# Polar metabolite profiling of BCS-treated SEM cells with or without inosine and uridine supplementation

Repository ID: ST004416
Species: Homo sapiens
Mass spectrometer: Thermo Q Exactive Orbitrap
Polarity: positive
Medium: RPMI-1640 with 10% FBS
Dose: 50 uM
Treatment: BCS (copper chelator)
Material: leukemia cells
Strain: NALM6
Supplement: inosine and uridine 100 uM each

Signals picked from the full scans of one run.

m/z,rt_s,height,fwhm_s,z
123.092,444,1.8e5,47,-
179.064,444,1.3e5,17,-
111.055,445,2.7e5,6,-
220.101,445,1.9e5,13,-
236.014,445,1.6e5,22,-
401.136,445,1.5e5,7,-
70.065,447,3.8e5,8,-
430.127,447,3.1e5,16,-
98.984,448,8.2e5,8,-
366.132,448,4.7e5,17,-
258.216,449,1.0e6,7,-
258.226,449,7.1e5,16,-
274.091,449,3.7e5,28,-
123.100,449,2.6e5,20,-
295.211,449,2.3e5,12,-
444.331,449,2.0e5,69,-
189.196,450,2.7e5,36,-
211.169,450,1.8e5,81,-
258.087,451,9.2e5,23,-
296.065,451,4.4e5,13,-
71.072,451,2.7e5,8,-
499.215,451,2.5e5,9,-
178.159,451,2.3e5,74,-
86.096,452,1.0e6,21,-
258.067,452,4.2e5,8,-
258.061,452,3.1e5,19,-
170.096,452,2.7e5,10,-
281.139,452,2.3e5,23,-
98.984,453,1.1e6,6,-
515.212,453,7.4e5,15,-
132.025,453,6.0e5,23,-
283.109,453,4.8e5,25,-
190.130,453,2.8e5,8,-
176.092,453,2.2e5,21,-
667.134,455,1.0e6,16,-
258.132,455,9.5e5,19,-
262.103,455,8.1e5,10,-
71.073,455,7.4e5,16,-
310.112,455,4.5e5,18,-
90.091,455,3.1e5,46,-
119.085,455,2.7e5,24,-
721.504,456,5.4e5,14,-
394.134,456,3.6e5,26,-
275.075,456,3.3e5,17,-
445.162,456,3.1e5,13,-
488.358,456,2.5e5,26,-
263.145,457,1.1e6,10,-
72.055,457,8.6e5,13,-
136.112,457,3.6e5,111,-
337.090,457,3.1e5,22,-
104.079,457,2.5e5,11,-
688.111,458,7.9e5,10,-
343.164,458,5.6e5,17,-
115.050,458,3.6e5,21,-
178.071,458,2.7e5,14,-
143.034,459,4.6e5,14,-
441.131,459,4.1e5,26,-
79.228,459,3.1e5,11,-
553.058,459,2.9e5,13,-
456.134,459,2.8e5,13,-
84.044,460,9.6e5,11,-
361.086,460,9.3e5,13,-
554.056,460,6.3e5,14,-
297.057,460,6.0e5,9,-
458.122,460,5.4e5,21,-
203.055,460,4.5e5,17,-
607.059,460,4.3e5,16,-
405.208,460,3.7e5,26,-
230.027,460,3.5e5,16,-
229.199,460,3.4e5,33,-
79.006,460,3.2e5,11,-
79.450,460,3.2e5,11,-
283.049,461,9.5e5,15,-
342.102,461,6.9e5,13,-
70.065,461,5.9e5,16,-
247.092,461,5.1e5,17,-
166.062,461,5.1e5,18,-
144.029,461,4.6e5,14,-
265.111,461,4.4e5,31,-
115.039,461,4.3e5,16,-
312.092,461,4.2e5,14,-
198.097,461,4.1e5,11,-
185.092,461,4.0e5,11,-
253.091,461,3.6e5,9,-
382.134,461,3.2e5,18,-
358.071,461,3.0e5,15,-
188.176,461,2.8e5,31,-
176.092,461,2.3e5,11,-
202.071,461,2.0e5,15,-
215.055,461,2.0e5,13,-
309.129,463,9.9e5,15,-
287.043,463,9.8e5,16,-
87.079,463,8.9e5,19,-
78.067,463,8.8e5,15,-
660.062,463,8.0e5,10,-
395.046,463,7.7e5,17,-
258.079,463,6.9e5,22,-
164.092,463,5.5e5,14,-
134.083,463,5.3e5,7,-
344.041,463,5.2e5,15,-
658.066,463,5.0e5,15,-
225.048,463,4.8e5,11,-
197.044,463,4.6e5,9,-
270.148,463,4.3e5,15,-
205.086,463,3.6e5,30,-
225.072,464,9.7e5,13,-
215.066,464,9.0e5,14,-
495.062,464,8.7e5,11,-
132.057,464,8.6e5,13,-
347.058,464,7.6e5,19,-
156.029,464,7.5e5,17,-
721.053,464,5.6e5,16,-
129.018,464,5.0e5,10,-
204.032,464,4.7e5,8,-
142.050,464,4.1e5,15,-
85.028,464,4.0e5,10,-
79.450,464,3.8e5,7,-
111.008,464,3.4e5,15,-
194.084,464,3.3e5,11,-
194.117,464,3.1e5,73,-
256.093,464,2.7e5,8,-
95.013,464,2.6e5,7,-
202.034,464,2.3e5,9,-
261.060,465,9.6e5,14,-
450.047,465,8.8e5,16,-
293.097,465,8.3e5,15,-
149.044,465,7.0e5,6,-
414.123,465,6.7e5,19,-
323.094,465,6.3e5,17,-
204.044,465,5.7e5,18,-
196.064,465,5.5e5,14,-
275.087,465,5.4e5,16,-
199.060,465,5.3e5,10,-
276.071,465,5.3e5,15,-
409.076,465,5.2e5,17,-
276.195,465,4.9e5,98,-
243.049,465,4.5e5,11,-
552.059,465,4.5e5,15,-
288.055,465,4.4e5,8,-
178.123,465,3.8e5,28,-
294.081,465,3.8e5,17,-
735.571,465,3.7e5,23,-
208.082,465,3.6e5,15,-
139.050,465,3.6e5,8,-
178.159,465,3.5e5,23,-
532.385,465,3.0e5,10,-
97.028,465,2.9e5,13,-
289.041,465,2.8e5,10,-
370.052,465,2.6e5,15,-
663.452,465,2.5e5,36,-
333.569,465,2.4e5,13,-
83.085,465,2.2e5,28,-
79.672,465,1.6e5,5,-
393.102,466,1.1e6,11,-
190.035,466,1.1e6,16,-
146.045,466,9.8e5,11,-
714.064,466,8.4e5,11,-
605.062,466,7.0e5,11,-
389.055,466,6.2e5,15,-
371.041,466,5.9e5,14,-
386.128,466,5.5e5,10,-
662.060,466,5.2e5,16,-
167.045,466,5.1e5,13,-
181.037,466,5.0e5,16,-
375.091,466,4.6e5,10,-
352.320,466,4.3e5,32,-
415.084,466,4.3e5,9,-
141.018,466,4.2e5,10,-
322.076,466,4.1e5,14,-
431.146,466,3.7e5,8,-
524.161,466,3.5e5,8,-
301.053,466,3.3e5,10,-
811.602,466,3.2e5,25,-
192.108,466,3.0e5,8,-
505.048,466,2.9e5,10,-
442.036,466,2.8e5,23,-
181.049,466,2.7e5,7,-
190.107,466,2.7e5,22,-
426.124,466,2.6e5,8,-
192.087,466,2.5e5,10,-
216.086,466,1.6e5,9,-
191.066,467,8.1e5,9,-
293.085,467,5.3e5,37,-
128.034,467,4.2e5,15,-
721.505,467,3.7e5,17,-
812.613,467,3.1e5,5,-
194.102,467,3.0e5,19,-
405.099,467,2.9e5,16,-
609.056,467,2.9e5,16,-
426.047,467,2.6e5,10,-
84.508,467,2.0e5,10,-
214.032,468,7.5e5,14,-
72.081,468,6.0e5,13,-
242.066,468,3.1e5,7,-
297.092,468,3.0e5,10,-
231.048,468,3.0e5,16,-
240.107,468,2.6e5,9,-
262.092,468,2.6e5,10,-
813.682,468,2.5e5,9,-
214.071,468,2.3e5,16,-
